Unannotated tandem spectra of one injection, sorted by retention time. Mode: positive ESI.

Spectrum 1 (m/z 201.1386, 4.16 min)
tall (> 20 %): [201.138]
short (≤ 5 %): [57.927 141.936]

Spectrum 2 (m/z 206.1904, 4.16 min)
tall (> 20 %): [115.964 206.190]
medium (5–20 %): [133.975 184.002]
short (≤ 5 %): [165.991]

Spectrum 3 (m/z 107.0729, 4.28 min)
tall (> 20 %): [107.073]
medium (5–20 %): [79.054 92.050]
short (≤ 5 %): [65.039 83.006 91.054 93.057 105.070]

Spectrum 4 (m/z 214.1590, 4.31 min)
tall (> 20 %): [149.941 214.158]
medium (5–20 %): [60.997 73.926 78.919 79.091 131.930]
short (≤ 5 %): [51.935]

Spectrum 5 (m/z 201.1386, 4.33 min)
tall (> 20 %): [201.138]
medium (5–20 %): [117.960]
short (≤ 5 %): [52.933 76.990 170.066 175.097]

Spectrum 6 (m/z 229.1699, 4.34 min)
tall (> 20 %): [229.170]
medium (5–20 %): [55.891 119.887]

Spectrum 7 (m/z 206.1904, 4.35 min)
tall (> 20 %): [115.964 206.190]
medium (5–20 %): [133.975]
short (≤ 5 %): [165.991 184.002]

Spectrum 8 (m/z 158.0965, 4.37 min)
tall (> 20 %): [158.097]
medium (5–20 %): [102.091 117.960]
short (≤ 5 %): [59.919 75.949 76.933 93.960]

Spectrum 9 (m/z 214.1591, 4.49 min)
tall (> 20 %): [214.159]
medium (5–20 %): [59.939 140.921 149.941]
short (≤ 5 %): [56.087]

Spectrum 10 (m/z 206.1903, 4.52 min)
tall (> 20 %): [115.964 206.190]
medium (5–20 %): [133.974 165.991 184.001]
short (≤ 5 %): [116.972]

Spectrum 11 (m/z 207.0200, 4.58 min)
tall (> 20 %): [115.964 133.975]
medium (5–20 %): [184.001]

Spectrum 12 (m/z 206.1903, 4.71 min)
tall (> 20 %): [115.964 206.190]
medium (5–20 %): [133.975 184.002]
short (≤ 5 %): [165.991]

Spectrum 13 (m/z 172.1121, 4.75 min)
tall (> 20 %): [172.112]
medium (5–20 %): [89.071 116.972]
short (≤ 5 %): [64.920 72.045]

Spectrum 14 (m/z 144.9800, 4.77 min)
tall (> 20 %): [121.966]
medium (5–20 %): [62.929 103.955]

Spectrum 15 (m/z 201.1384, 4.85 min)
tall (> 20 %): [201.138]
short (≤ 5 %): [141.014 142.015]

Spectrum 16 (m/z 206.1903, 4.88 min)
tall (> 20 %): [115.964 206.190]
medium (5–20 %): [133.974 184.002]

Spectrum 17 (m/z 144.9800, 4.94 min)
tall (> 20 %): [121.966]
medium (5–20 %): [62.929 103.956]
short (≤ 5 %): [144.982]

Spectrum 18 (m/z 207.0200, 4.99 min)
tall (> 20 %): [115.964 133.975]
medium (5–20 %): [165.991 184.002]

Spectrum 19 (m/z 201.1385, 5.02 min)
tall (> 20 %): [201.138]
short (≤ 5 %): [117.959 186.116]

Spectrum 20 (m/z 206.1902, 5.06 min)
tall (> 20 %): [115.964 206.190]
medium (5–20 %): [133.975]
short (≤ 5 %): [184.002]

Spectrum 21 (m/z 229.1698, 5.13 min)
tall (> 20 %): [229.169]
medium (5–20 %): [64.856 87.340 95.578 103.451 108.826]
short (≤ 5 %): [50.844 53.910 59.500]

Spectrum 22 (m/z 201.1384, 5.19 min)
tall (> 20 %): [201.138]
short (≤ 5 %): [52.040 69.916 117.959 137.086 172.099 183.176]

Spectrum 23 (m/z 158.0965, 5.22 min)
tall (> 20 %): [158.096]
medium (5–20 %): [90.977]
short (≤ 5 %): [102.091 117.960 142.156 147.907]

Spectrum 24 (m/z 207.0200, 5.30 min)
tall (> 20 %): [115.964 133.975]
medium (5–20 %): [165.991 184.001]

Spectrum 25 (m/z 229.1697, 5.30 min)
tall (> 20 %): [229.169]
medium (5–20 %): [188.041]
short (≤ 5 %): [73.090]

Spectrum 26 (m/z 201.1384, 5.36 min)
tall (> 20 %): [201.138]
short (≤ 5 %): [135.913 186.114]

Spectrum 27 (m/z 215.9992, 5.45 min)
tall (> 20 %): [87.977 173.989]
medium (5–20 %): [63.049 166.035]

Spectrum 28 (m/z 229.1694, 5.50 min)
tall (> 20 %): [229.170]
medium (5–20 %): [140.964]
short (≤ 5 %): [56.967 82.910 176.927]

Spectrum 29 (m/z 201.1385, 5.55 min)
tall (> 20 %): [201.138]
short (≤ 5 %): [100.040]

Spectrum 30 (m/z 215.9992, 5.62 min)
tall (> 20 %): [87.977 173.989]
medium (5–20 %): [53.079]

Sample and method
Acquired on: Q Exactive
Study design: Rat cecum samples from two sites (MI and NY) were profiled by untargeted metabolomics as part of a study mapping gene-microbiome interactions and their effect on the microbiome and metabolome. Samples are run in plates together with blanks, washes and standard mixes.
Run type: blank
Method: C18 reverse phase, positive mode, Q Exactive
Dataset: CMI - SEED - Cecum Metabolomics
